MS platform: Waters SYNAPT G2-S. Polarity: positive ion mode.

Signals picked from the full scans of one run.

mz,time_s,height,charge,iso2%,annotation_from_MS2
770.496,642,1.0e3,-,-,
719.449,642,8.5e2,-,-,
360.242,642,7.7e2,-,-,
187.126,642,7.3e2,-,-,
772.490,647,1.6e3,-,-,
820.517,647,1.3e3,-,-,
740.465,650,1.5e3,-,-,
784.496,650,1.0e3,-,-,
761.482,655,2.0e3,-,-,
784.570,655,1.3e3,-,-,
781.486,655,1.2e3,-,-,
704.439,655,9.6e2,-,-,
361.145,655,9.2e2,-,-,
785.588,659,1.6e3,-,-,
797.500,659,1.5e3,-,-,
754.470,659,1.3e3,-,-,
700.440,659,1.1e3,-,-,
733.466,662,1.3e3,-,-,
716.448,662,1.1e3,-,-,
778.480,662,1.1e3,-,-,
699.440,662,8.7e2,-,-,
213.109,662,7.4e2,-,-,
834.593,667,2.8e3,1,-,
731.358,667,1.1e3,-,-,
789.495,667,9.5e2,-,-,
763.477,667,9.5e2,-,-,
213.146,667,7.4e2,-,-,
312.325,671,1.3e6,-,-,
441.295,671,2.5e3,-,-,
718.462,675,1.3e3,-,-,
712.334,675,1.3e3,-,-,
780.496,675,1.3e3,-,-,
849.546,675,1.2e3,-,-,
727.454,675,1.0e3,-,-,
729.459,675,9.3e2,-,-,
757.475,675,9.3e2,-,-,
717.440,679,1.1e3,-,-,
821.512,679,1.0e3,-,-,
703.340,684,1.4e3,-,-,
812.513,684,9.9e2,-,-,
702.435,684,9.4e2,-,-,
731.455,684,9.2e2,-,-,
772.473,684,8.7e2,-,-,
761.982,684,8.0e2,-,-,
696.439,684,7.8e2,-,-,
730.115,684,6.7e2,-,-,
817.501,684,6.5e2,-,-,
778.595,687,1.3e3,-,-,
767.473,687,1.2e3,-,-,
744.476,687,1.1e3,-,-,
815.508,687,8.5e2,-,-,
749.469,691,1.5e3,-,-,
711.449,691,1.3e3,-,-,
758.482,696,1.6e3,-,-,
720.558,696,1.3e3,-,-,
796.496,696,1.1e3,-,-,
774.471,696,8.1e2,-,-,
185.115,696,7.5e2,-,-,
792.499,699,1.4e3,-,-,
722.460,699,1.1e3,-,-,
764.490,699,1.1e3,-,-,
735.365,699,9.6e2,-,-,
732.454,699,9.1e2,-,-,
708.507,704,2.0e4,-,-,
685.431,704,1.5e4,1,-,
829.525,704,6.2e3,1,-,
751.460,704,1.1e3,-,-,
723.457,704,9.2e2,-,-,
748.586,704,8.9e2,-,-,
713.444,704,8.7e2,-,-,
721.353,707,1.1e3,-,-,
125.090,707,5.3e2,-,-,
762.485,712,1.2e3,-,-,
748.467,712,1.1e3,-,-,
771.483,712,1.1e3,-,-,
382.314,716,1.0e3,-,-,
788.492,724,1.1e3,-,-,
734.457,724,9.1e2,-,-,
699.004,724,6.4e2,-,-,
719.450,728,1.3e3,-,-,
756.474,728,1.1e3,-,-,
741.463,728,8.6e2,-,-,
771.599,728,7.5e2,-,-,
759.565,732,1.0e3,-,-,
138.103,732,1.0e3,-,-,
755.479,732,8.8e2,-,-,
832.576,736,3.2e3,-,-,
843.545,736,1.1e3,-,-,
736.355,736,8.9e2,-,-,
137.107,736,8.6e2,-,-,
187.126,736,8.2e2,-,-,
770.487,736,7.7e2,-,-,
768.487,736,7.5e2,-,-,
748.476,741,1.2e3,-,-,
811.595,748,1.9e3,1,-,
365.134,748,1.3e3,-,-,
849.537,748,7.7e2,-,-,
811.606,752,1.3e3,-,-,
333.093,752,7.5e2,-,-,
744.476,756,1.2e3,-,-,
774.496,756,9.5e2,-,-,
360.242,756,8.6e2,-,-,
787.166,756,7.1e2,-,-,
361.145,761,9.7e2,-,-,
780.488,761,9.0e2,-,-,
174.127,761,8.3e2,-,-,
201.073,761,6.8e2,-,-,
274.872,761,6.0e2,-,-,
729.455,764,1.4e3,-,-,
123.092,764,1.4e3,-,-,
750.475,764,1.4e3,1,-,
696.435,764,8.6e2,-,-,
136.112,764,7.6e2,-,-,
685.433,764,7.5e2,-,-,
162.103,764,7.4e2,-,-,
814.516,769,1.0e3,-,-,
761.603,769,9.9e2,-,-,
830.536,769,9.3e2,-,-,
739.366,769,8.1e2,-,-,
759.476,769,7.0e2,-,-,
158.096,773,1.0e3,-,-,
782.504,773,9.7e2,-,-,
377.120,773,7.0e2,-,-,
109.076,781,7.7e2,-,-,
111.092,785,1.0e3,-,-,
124.087,793,1.4e4,-,-,
125.083,793,2.1e3,-,-,
103.956,798,2.0e4,-,-,
144.982,798,1.1e4,-,-,
105.954,798,9.0e3,-,-,
146.980,798,4.7e3,-,-,
229.141,798,3.6e3,-,-,
759.575,801,1.7e3,-,-,
757.472,801,1.1e3,-,-,
782.561,805,9.2e4,1,13,PC 34:1; C42H82NO8P [M+Na]+
760.580,805,6.3e4,1,15,PC 34:1; C42H82NO8P [M+H]+
798.535,805,4.0e4,-,-,
786.596,805,2.9e4,1,-,C44H85NO8P+
824.549,805,2.2e4,-,-,
810.595,805,9.8e3,-,-,
832.577,805,7.9e3,1,-,
741.465,805,7.7e3,-,-,
848.542,805,6.9e3,-,-,
734.566,805,4.7e3,-,-,
758.562,805,3.9e3,1,-,
194.117,805,3.6e3,-,-,
141.959,814,1.3e4,-,-,
108.962,814,3.9e3,-,-,
109.969,814,3.0e3,-,-,
115.979,814,2.0e3,-,-,
125.964,814,2.0e3,-,-,
100.932,814,1.0e3,-,-,
113.964,818,6.7e4,1,-,
241.883,818,4.8e3,-,-,
111.968,818,3.5e3,-,-,
213.888,818,2.9e3,-,-,
184.885,818,1.7e3,-,-,
101.950,818,1.5e3,-,-,
139.963,818,9.3e2,-,-,
239.890,818,5.1e2,-,-,
165.982,822,3.8e2,-,-,
131.930,827,7.5e3,-,-,
133.928,827,3.2e3,-,-,
172.957,827,5.6e2,-,-,
159.966,827,5.1e2,-,-,
347.814,827,4.7e2,-,-,
185.884,827,4.5e2,-,-,
221.894,827,4.1e2,-,-,
237.869,827,3.7e2,-,-,
127.458,827,3.3e2,-,-,
140.997,827,3.2e2,-,-,
258.886,830,1.9e3,-,-,
295.836,830,1.1e3,-,-,
104.958,830,7.3e2,-,-,
318.791,830,3.4e2,-,-,
174.128,830,3.4e2,-,-,
231.958,830,3.0e2,-,-,
142.966,834,3.0e3,-,-,
135.992,834,1.7e3,-,-,
173.869,834,8.8e2,-,-,
168.917,834,6.3e2,-,-,
145.929,834,4.7e2,-,-,
297.874,834,4.1e2,-,-,
215.865,834,3.0e2,-,-,
137.988,838,2.6e4,1,-,
262.857,838,3.2e3,-,-,
118.086,838,2.0e3,-,-,
234.862,838,1.8e3,-,-,
217.859,838,1.7e3,-,-,
149.955,838,6.2e2,-,-,
145.931,838,5.4e2,-,-,
110.961,838,5.0e2,-,-,
214.895,838,4.6e2,-,-,
231.892,838,3.9e2,-,-,
151.945,838,3.8e2,-,-,
335.856,838,3.5e2,-,-,
138.959,838,3.0e2,-,-,
253.905,838,2.9e2,-,-,
172.977,842,1.8e3,-,-,
226.395,842,7.0e2,-,-,
